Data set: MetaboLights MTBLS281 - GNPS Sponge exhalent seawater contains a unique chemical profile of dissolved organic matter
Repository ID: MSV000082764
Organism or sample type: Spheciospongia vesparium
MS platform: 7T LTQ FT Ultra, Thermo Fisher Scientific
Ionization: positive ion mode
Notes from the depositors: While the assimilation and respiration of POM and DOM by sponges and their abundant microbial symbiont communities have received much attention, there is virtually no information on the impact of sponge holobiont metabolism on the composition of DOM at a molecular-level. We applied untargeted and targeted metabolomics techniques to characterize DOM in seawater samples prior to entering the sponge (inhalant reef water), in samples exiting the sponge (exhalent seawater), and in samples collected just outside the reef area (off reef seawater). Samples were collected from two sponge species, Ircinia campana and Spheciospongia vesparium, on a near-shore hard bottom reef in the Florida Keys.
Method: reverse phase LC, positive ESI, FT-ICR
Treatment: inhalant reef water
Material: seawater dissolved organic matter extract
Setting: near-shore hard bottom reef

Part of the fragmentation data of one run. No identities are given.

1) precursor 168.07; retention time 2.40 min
m/z               RelativeIntensity
150.963           92
150.033           619
140.087           121
135.933           34
125.924           999
123.945           52
121.918           34
111.974           42
110.021           32
94.985            46

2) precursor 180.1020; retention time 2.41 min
m/z               RelativeIntensity
163.050           450
162.084           999
156.977           51
151.987           491
151.080           111
150.089           84
147.997           82
138.954           101
138.037           280
136.989           61
136.078           156
134.870           87
133.944           135
123.960           102
120.926           85
120.109           67
110.023           54
96.087            48

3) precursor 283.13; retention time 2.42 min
m/z               RelativeIntensity
273.760           40
266.018           110
265.067           999
264.203           232
255.160           56
253.100           75
247.084           93
240.145           35
239.176           150
238.114           79
237.084           215
224.149           58
223.040           62
222.104           46
221.197           65
220.090           35
219.111           52
209.102           32

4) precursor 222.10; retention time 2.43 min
m/z               RelativeIntensity
207.086           71
205.039           86
204.034           999
203.066           71
194.039           121
192.078           40
180.001           95
179.074           56
178.083           129
176.108           135
164.002           50
163.078           44
162.030           73
160.049           69
147.986           333
129.957           87
115.970           75
87.937            71

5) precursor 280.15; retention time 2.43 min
m/z               RelativeIntensity
270.863           48
263.045           171
262.104           999
252.087           90
250.014           49
244.168           108
236.104           363
235.069           47
234.148           224
220.989           47
220.077           223
218.030           142
216.121           56
205.987           62
194.120           69
192.072           68
190.215           58
178.031           57

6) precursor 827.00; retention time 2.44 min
m/z               RelativeIntensity
809.964           120
808.977           887
808.093           999
791.282           110
790.441           134
783.270           224
782.258           172
772.187           166
765.239           285
764.053           142
752.970           177
720.017           140
717.325           112
684.462           114
592.291           211
509.157           141
397.029           118
372.065           111

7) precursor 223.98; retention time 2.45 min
m/z               RelativeIntensity
215.181           42
207.046           126
206.051           999
205.021           453
196.052           99
195.091           79
194.186           57
193.133           214
181.001           55
180.003           190
178.987           128
177.968           188
177.158           90
164.988           68
164.045           102
163.006           53
162.153           68
137.978           98

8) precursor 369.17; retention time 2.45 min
m/z               RelativeIntensity
359.913           59
352.153           339
351.094           999
350.162           221
341.148           51
339.011           41
333.058           108
332.104           39
326.096           66
325.152           181
324.162           102
323.113           130
310.270           73
309.039           74
308.105           72
307.118           88
306.109           49
281.152           38

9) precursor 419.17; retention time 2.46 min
m/z               RelativeIntensity
409.680           33
402.066           392
401.096           999
400.144           37
391.067           47
389.228           50
384.180           45
383.169           150
376.101           80
375.124           232
374.114           107
373.121           117
360.323           62
359.107           70
358.119           56
357.145           73
356.129           34
347.112           39

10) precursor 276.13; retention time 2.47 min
m/z               RelativeIntensity
276.134           567
266.812           99
259.100           227
258.051           999
257.056           84
248.041           71
240.169           92
233.120           65
232.090           216
231.007           97
230.014           269
217.039           58
216.143           252
214.060           80
205.027           82
201.963           120
188.012           58
128.172           64

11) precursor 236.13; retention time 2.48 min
m/z               RelativeIntensity
227.126           50
218.968           98
218.108           999
208.095           102
206.073           44
204.228           34
200.061           67
192.010           161
191.038           66
190.013           242
177.156           44
176.044           187
174.104           53
164.146           38
163.055           49
161.987           37
151.978           39
149.966           59

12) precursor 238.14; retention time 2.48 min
m/z               RelativeIntensity
220.947           117
220.066           999
210.072           83
202.096           37
196.044           39
194.027           131
191.983           193
180.142           39
178.988           126
178.084           99
176.172           35
166.072           43
151.995           57
150.123           32
146.961           209
146.024           30
138.017           56

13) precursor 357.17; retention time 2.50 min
m/z               RelativeIntensity
340.058           165
339.045           812
338.160           125
321.084           97
313.166           124
312.117           59
311.159           83
298.069           98
295.151           65
293.126           53
286.163           99
268.100           83
255.148           53
254.138           999
239.154           48
225.110           106
224.047           63
156.015           44

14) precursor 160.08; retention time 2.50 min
m/z               RelativeIntensity
151.157           128
143.054           81
142.024           999
137.045           149
131.967           113
127.953           98
123.982           136
117.959           51
116.013           39
113.959           165
104.069           50
99.918            224
99.056            35
97.984            94
85.071            45
83.882            34

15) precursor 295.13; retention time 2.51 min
m/z               RelativeIntensity
278.094           157
277.044           999
276.084           153
267.221           41
265.112           65
259.146           41
251.072           110
250.110           76
249.084           77
235.114           63
234.099           33
233.141           74
232.092           39

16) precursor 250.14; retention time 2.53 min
m/z               RelativeIntensity
233.071           117
232.039           999
222.084           52
220.122           93
213.957           47
207.050           59
206.139           121
205.083           73
204.032           130
191.036           51
190.044           77
189.022           78
188.112           51
186.236           35
163.911           55

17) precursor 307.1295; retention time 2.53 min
m/z               RelativeIntensity
290.052           287
289.106           999
288.058           395
279.086           71
278.185           58
277.087           78
272.179           65
271.010           113
264.082           61
263.074           211
262.109           147
261.035           133
260.198           76
248.128           71
247.231           83
246.069           82
245.169           90
243.105           51

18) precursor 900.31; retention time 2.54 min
m/z               RelativeIntensity
883.011           271
882.384           999
881.801           633
881.233           343
879.553           282
820.140           361
806.481           205
802.467           233
796.102           307
752.973           322
732.828           193
724.828           412
724.190           196
618.015           223
584.154           206
566.120           228
554.468           196
288.188           228

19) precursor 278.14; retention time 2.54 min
m/z               RelativeIntensity
261.040           178
260.102           999
250.082           130
242.128           119
236.041           77
234.092           232
233.162           62
232.010           173
230.122           50
220.136           52
219.041           66
218.013           145
216.068           72
206.194           44
191.996           65
190.123           39
188.150           46
174.086           126

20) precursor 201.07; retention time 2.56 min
m/z               RelativeIntensity
185.971           999
184.121           234
183.014           422
182.025           44
173.044           103
168.063           150
159.149           72
157.078           32
154.995           146
154.018           39
142.123           141
141.099           35
128.860           90
114.060           35

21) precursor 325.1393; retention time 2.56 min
m/z               RelativeIntensity
308.048           153
307.046           999
306.217           56
297.203           55
295.144           54
289.102           119
281.126           161
280.075           44
279.109           123
269.143           255
268.042           495
265.181           80
263.105           85

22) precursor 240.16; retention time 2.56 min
m/z               RelativeIntensity
230.824           67
223.039           161
222.120           999
212.130           60
210.079           77
207.962           43
204.053           45
198.117           71
196.010           106
195.011           61
194.049           218
182.126           58
181.058           67
180.048           155
178.102           44
166.044           36
162.047           42
152.043           47

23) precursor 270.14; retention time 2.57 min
m/z               RelativeIntensity
253.048           92
252.043           999
242.113           58
234.119           133
228.064           51
226.116           95
225.083           39
224.066           142
211.180           42
210.109           397
208.059           59
206.065           43
198.144           31
196.052           32
156.068           160
154.037           37

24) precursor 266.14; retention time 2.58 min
m/z               RelativeIntensity
249.092           175
248.141           999
238.072           36
230.150           76
223.167           46
222.027           215
221.091           47
220.025           245
207.086           54
206.093           189
204.090           91
202.087           54
194.168           66
192.162           71
180.131           65
176.081           36
162.073           44
136.010           59

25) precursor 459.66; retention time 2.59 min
m/z               RelativeIntensity
450.466           84
443.157           65
442.088           782
441.143           999
432.242           42
429.211           44
424.096           133
423.100           134
416.151           140
415.095           216
414.094           94
412.914           87
400.218           56
399.158           44
398.197           64
397.078           63
371.945           39
362.179           37

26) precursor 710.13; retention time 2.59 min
m/z               RelativeIntensity
692.947           282
692.088           999
691.135           446
680.260           75
674.767           117
674.147           174
672.919           81
667.111           78
666.327           230
665.552           266
664.284           97
663.169           82
647.462           83
630.368           79
620.191           75
536.160           98
534.110           124
406.272           108

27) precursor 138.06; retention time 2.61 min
m/z               RelativeIntensity
121.025           142
119.929           859
109.943           467
108.957           32
95.886            999
93.022            58
82.003            65

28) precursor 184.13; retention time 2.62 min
m/z               RelativeIntensity
166.946           102
166.007           999
156.029           54
154.963           40
152.166           41
142.969           35
141.922           179
139.987           51
138.089           119
123.952           104
109.932           192

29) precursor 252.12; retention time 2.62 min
m/z               RelativeIntensity
235.080           143
234.064           999
233.177           47
224.121           76
222.108           67
221.044           53
215.993           79
208.077           296
207.008           58
206.062           207
194.151           162
193.098           56
192.118           327
190.171           85
179.950           253
176.002           64
166.063           116
151.977           53

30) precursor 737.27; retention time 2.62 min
m/z               RelativeIntensity
728.038           174
720.259           292
719.140           999
718.337           77
715.300           95
702.121           117
701.115           410
693.287           168
683.178           92
679.817           172
675.371           92
665.411           167
658.135           82
655.757           88
647.745           90
558.561           184
363.033           75
344.158           81

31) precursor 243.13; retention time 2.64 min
m/z               RelativeIntensity
233.973           51
226.066           174
225.097           999
215.062           122
207.050           85
201.157           49
199.927           46
199.059           50
198.134           46
197.074           227
185.012           57
183.135           148
182.042           73
181.215           56
179.028           68
171.047           60
160.074           46
140.031           68

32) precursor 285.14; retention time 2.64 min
m/z               RelativeIntensity
285.143           190
268.083           118
267.017           999
266.124           141
257.237           48
249.151           119
245.187           73
241.116           96
240.227           40
239.073           156
238.043           42
226.156           42
225.125           117
224.093           40
223.129           81
222.076           34
221.081           66
207.153           78

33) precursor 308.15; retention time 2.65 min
m/z               RelativeIntensity
298.843           52
291.151           360
290.071           999
289.158           146
280.119           82
278.085           51
272.047           126
265.047           51
264.121           222
263.113           103
262.120           180
250.138           49
248.094           101
247.075           59
246.087           125
244.042           55
236.135           49
218.065           66

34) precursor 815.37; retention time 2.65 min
m/z               RelativeIntensity
805.869           178
798.263           209
797.160           999
779.327           176
771.307           353
753.372           99
733.241           150
727.375           106
703.565           85
653.112           91
618.212           95
605.589           89
580.281           89
579.154           106
537.322           82
445.109           110
357.200           91
314.139           167

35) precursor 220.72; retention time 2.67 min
m/z               RelativeIntensity
212.070           63
204.080           173
203.004           999
202.037           630
193.045           177
192.061           274
190.002           97
179.111           82
178.051           149
176.981           250
175.989           324
175.056           241
173.954           236
162.053           133
159.956           114
159.095           83
158.046           67
122.075           71

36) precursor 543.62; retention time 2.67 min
m/z               RelativeIntensity
534.103           58
527.167           127
526.031           787
525.175           999
509.083           70
508.028           119
507.114           125
500.160           157
499.002           240
498.127           75
497.247           76
490.229           73
482.286           104
481.019           63
479.979           71
464.308           41
454.210           47
453.218           49

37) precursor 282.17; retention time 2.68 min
m/z               RelativeIntensity
265.066           151
264.070           999
254.117           40
246.103           183
238.060           102
236.043           186
224.181           55
223.094           32
222.076           75
220.122           77
218.083           31
210.039           35
196.017           59
194.054           45
178.075           31

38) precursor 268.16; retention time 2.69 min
m/z               RelativeIntensity
259.316           30
251.068           96
250.051           999
240.117           53
233.047           35
232.039           80
224.071           131
223.054           61
222.124           209
209.120           68
208.089           232
206.089           57
204.141           51
193.961           60
168.028           35
166.030           42
152.092           31

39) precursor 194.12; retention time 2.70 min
m/z               RelativeIntensity
178.909           41
177.036           316
176.039           999
166.036           163
163.990           36
163.019           57
152.941           102
151.978           114
150.951           75
149.982           119
149.049           105
148.107           184
138.026           70
137.086           36
135.008           120
133.983           72
126.031           40
108.138           71

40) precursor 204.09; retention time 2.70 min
m/z               RelativeIntensity
195.150           90
187.022           100
185.988           999
176.021           190
171.973           63
167.879           201
161.928           97
159.949           138
158.015           263
145.163           31
144.038           133
137.932           32
132.054           31
129.946           48
128.870           54
125.916           232
124.935           61
113.003           46

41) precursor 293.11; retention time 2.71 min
m/z               RelativeIntensity
283.920           64
276.052           253
275.107           999
274.078           347
265.124           62
263.242           90
257.060           74
250.051           61
249.024           215
248.082           166
247.032           197
246.101           97
233.016           108
232.060           87
231.061           92
230.117           51
219.257           65
204.036           56

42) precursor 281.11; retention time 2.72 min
m/z               RelativeIntensity
264.052           135
263.094           999
262.157           218
253.204           60
251.027           76
245.062           129
237.075           161
236.070           86
235.104           179
233.994           58
221.095           97
220.076           69
219.215           89
209.126           48
207.038           58
194.158           51
192.052           53
120.052           63

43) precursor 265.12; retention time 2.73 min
m/z               RelativeIntensity
248.024           184
247.037           999
237.081           95
235.055           52
229.095           66
222.079           33
221.067           217
220.106           65
219.071           254
206.048           53
205.048           87
204.074           31
203.051           76
200.937           30
179.012           42
165.021           30
121.949           128

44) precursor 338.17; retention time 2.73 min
m/z               RelativeIntensity
321.059           290
320.051           999
319.114           33
310.106           84
308.083           48
303.053           44
302.086           98
295.171           39
294.147           212
293.089           80
292.077           172
280.196           32
278.054           69
277.073           44
276.136           119
274.078           43

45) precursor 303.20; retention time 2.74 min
m/z               RelativeIntensity
286.035           308
285.023           999
275.196           72
273.270           130
267.034           76
260.093           58
259.059           177
258.002           111
257.169           105
244.057           94
243.072           118
241.961           51
241.035           44
232.143           39
216.024           47
215.113           47
156.033           530
128.076           58

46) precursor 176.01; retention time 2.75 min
m/z               RelativeIntensity
161.022           96
158.992           406
157.973           999
148.121           227
147.036           40
146.125           37
144.929           31
144.027           107
135.000           104
133.937           106
133.042           113
131.095           64
129.989           229
127.022           43
119.871           39
115.858           47
111.997           35
98.013            35

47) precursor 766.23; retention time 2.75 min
m/z               RelativeIntensity
756.548           116
749.544           91
748.967           270
748.184           999
747.073           108
730.997           106
730.142           205
722.123           237
720.118           116
713.213           141
704.166           93
701.631           95
692.172           148
664.244           101
630.198           172
604.275           147
397.374           87
366.226           93

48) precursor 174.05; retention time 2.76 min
m/z               RelativeIntensity
164.808           56
157.008           300
155.997           999
146.009           228
141.963           985
134.944           38
133.016           61
131.942           176
130.899           48
130.084           71
129.031           45
127.928           92
124.958           266
114.087           66
113.016           56
111.950           41
100.978           41
98.034            32

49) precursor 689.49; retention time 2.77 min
m/z               RelativeIntensity
671.997           456
671.056           999
658.872           74
655.728           64
654.238           84
653.475           104
645.366           276
643.226           79
637.557           148
636.128           96
629.224           124
627.283           115
607.255           81
573.254           163
516.453           76
496.361           71
388.094           77
385.887           64

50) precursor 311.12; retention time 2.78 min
m/z               RelativeIntensity
294.039           174
293.091           999
283.099           62
281.092           37
275.083           97
267.087           154
266.237           35
265.060           167
251.072           63
249.091           61
247.076           42
237.115           40

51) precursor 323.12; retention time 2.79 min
m/z               RelativeIntensity
306.035           197
305.093           999
304.064           73
295.068           72
293.090           102
287.172           79
279.070           209
278.140           67
277.056           114
263.074           91
261.079           110
259.008           37
219.130           41

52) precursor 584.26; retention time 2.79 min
m/z               RelativeIntensity
575.709           41
568.294           42
567.057           382
566.033           999
549.039           73
548.221           205
540.894           36
540.053           141
539.272           46
538.109           69
530.200           42
523.383           64
522.220           129
520.095           40
420.761           45
379.995           294
362.114           147
221.131           37

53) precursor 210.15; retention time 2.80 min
m/z               RelativeIntensity
193.037           154
191.984           999
182.097           152
180.100           49
175.168           52
174.163           43
173.056           33
168.038           141
166.034           166
165.088           42
164.022           257
152.018           37
150.944           51
150.019           327
149.045           31
138.999           32
123.999           35
109.978           31

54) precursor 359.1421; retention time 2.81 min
m/z               RelativeIntensity
342.107           373
341.095           999
340.276           103
331.033           51
324.104           39
323.092           179
322.349           39
316.167           49
315.184           174
314.145           72
313.120           153
299.076           73
298.088           84
297.028           48
296.081           37
295.192           40
270.228           54
262.195           32

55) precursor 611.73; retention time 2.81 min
m/z               RelativeIntensity
595.099           117
594.195           411
593.133           999
576.128           100
575.146           119
568.898           58
568.038           145
567.245           172
566.082           46
565.186           60
559.044           44
558.270           52
552.204           61
549.258           42
531.991           51
529.208           56
515.044           42
505.029           44

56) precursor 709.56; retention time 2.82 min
m/z               RelativeIntensity
692.162           542
691.095           999
675.407           90
673.205           133
665.294           234
664.570           107
663.294           149
649.851           87
638.130           133
637.059           72
628.833           119
627.408           81
614.310           70
610.776           86
570.400           70
520.443           98
518.219           73
390.434           180

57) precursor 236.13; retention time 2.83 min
m/z               RelativeIntensity
221.115           59
219.077           126
218.044           999
208.084           87
206.037           33
204.028           70
199.975           58
194.167           58
192.109           168
190.982           62
190.055           171
179.989           47
178.151           35
176.093           114
174.184           86
164.125           37
149.866           44
131.926           52

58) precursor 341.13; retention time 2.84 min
m/z               RelativeIntensity
324.110           164
323.097           999
322.133           39
311.096           57
305.080           141
297.171           132
296.170           34
295.096           144
281.161           62
279.159           60

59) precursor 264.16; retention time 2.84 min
m/z               RelativeIntensity
247.194           150
246.160           999
236.039           82
234.153           57
228.152           133
220.070           280
219.063           78
218.055           313
205.100           45
204.056           105
202.075           131
192.020           53
190.067           65
188.174           46
176.057           41
174.175           52
162.046           140
133.973           100

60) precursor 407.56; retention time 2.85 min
m/z               RelativeIntensity
391.061           129
390.080           880
389.134           999
377.058           43
372.118           110
371.091           121
364.203           169
363.126           246
362.206           144
361.074           106
348.111           94
347.041           67
346.148           89
344.997           92
344.243           46
342.943           49
333.048           43
318.130           50

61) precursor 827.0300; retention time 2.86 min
m/z               RelativeIntensity
811.668           131
809.724           118
809.121           999
808.152           469
794.350           325
790.929           225
783.358           444
782.181           204
767.214           105
741.335           95
724.034           130
719.086           106
680.475           91
645.364           146
639.470           106
589.317           130
362.091           163
332.148           123

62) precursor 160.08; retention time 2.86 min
m/z               RelativeIntensity
143.026           167
141.945           805
136.981           55
132.029           999
128.015           104
118.936           66
118.094           108
113.955           434
109.898           100
100.866           49
99.932            63

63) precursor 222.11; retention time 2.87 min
m/z               RelativeIntensity
213.131           54
207.008           67
205.057           109
204.093           999
203.022           90
194.005           67
192.007           33
180.092           50
178.039           108
177.034           52
176.068           118
166.084           43
163.102           36
162.010           49
148.025           103
136.070           35
130.014           36
116.101           33

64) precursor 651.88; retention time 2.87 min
m/z               RelativeIntensity
635.118           120
634.083           799
633.148           999
622.216           60
617.125           48
616.189           207
615.239           148
614.165           101
608.353           166
607.018           245
593.191           64
590.143           111
589.412           55
571.487           50
547.708           57
503.292           42
490.022           45
330.307           42

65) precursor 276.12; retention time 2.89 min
m/z               RelativeIntensity
276.124           495
267.223           58
258.974           153
258.123           999
257.096           68
248.033           51
246.029           82
240.067           125
234.107           54
232.090           171
231.121           66
230.142           175
218.164           47
217.200           59
215.978           133
214.067           85
212.097           46
201.072           54

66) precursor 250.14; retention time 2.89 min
m/z               RelativeIntensity
241.221           56
233.100           128
232.066           999
231.195           34
222.015           87
214.008           49
208.136           34
206.054           135
205.136           47
204.040           110
201.051           150
190.018           75
189.177           30
188.088           31
177.018           30
176.140           36
169.024           34

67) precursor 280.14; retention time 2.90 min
m/z               RelativeIntensity
263.168           60
262.041           439
252.129           39
243.964           30
236.060           96
234.090           91
220.113           53
218.099           31
164.010           999

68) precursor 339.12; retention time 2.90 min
m/z               RelativeIntensity
322.080           182
321.102           999
320.172           75
311.063           34
309.221           43
303.078           101
295.069           123
294.092           61
293.037           104
280.142           37
279.093           53
277.117           74
275.142           31
259.014           31

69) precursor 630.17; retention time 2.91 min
m/z               RelativeIntensity
613.078           241
612.061           999
611.035           171
607.885           62
595.263           54
594.626           131
593.835           142
586.266           189
585.330           54
584.251           65
578.389           48
569.145           44
568.135           43
550.364           43
549.281           45
494.562           58
377.309           41
349.100           42

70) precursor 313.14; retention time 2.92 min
m/z               RelativeIntensity
296.148           131
295.046           999
285.176           44
277.038           91
269.124           133
268.008           35
267.072           166
253.094           124
252.037           31
251.131           70

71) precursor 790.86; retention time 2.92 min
m/z               RelativeIntensity
781.451           84
773.228           719
772.114           999
747.228           177
746.187           270
744.319           76
737.176           131
728.164           90
721.652           116
717.360           90
685.255           75
660.853           81
618.593           80
581.055           75
531.118           127
474.363           84
431.894           99
408.096           125

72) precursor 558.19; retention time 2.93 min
m/z               RelativeIntensity
548.744           34
540.996           271
540.131           999
539.257           180
522.871           139
522.102           127
521.315           34
514.173           134
513.166           121
512.183           116
497.260           38
494.849           45
416.927           37

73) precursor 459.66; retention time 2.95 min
m/z               RelativeIntensity
450.391           54
443.107           130
442.146           817
441.096           999
429.126           39
425.030           45
424.059           172
423.101           134
416.247           140
415.161           168
414.086           130
413.130           90
407.007           39
399.170           60
398.071           56
397.095           106
396.101           37
379.263           75

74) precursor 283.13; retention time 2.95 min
m/z               RelativeIntensity
266.019           131
265.103           999
264.106           171
255.110           42
253.158           102
250.978           35
247.123           74
239.069           166
238.076           60
237.001           137
224.197           42
223.133           63
222.143           67
221.126           97
220.191           31
219.069           36
209.033           56
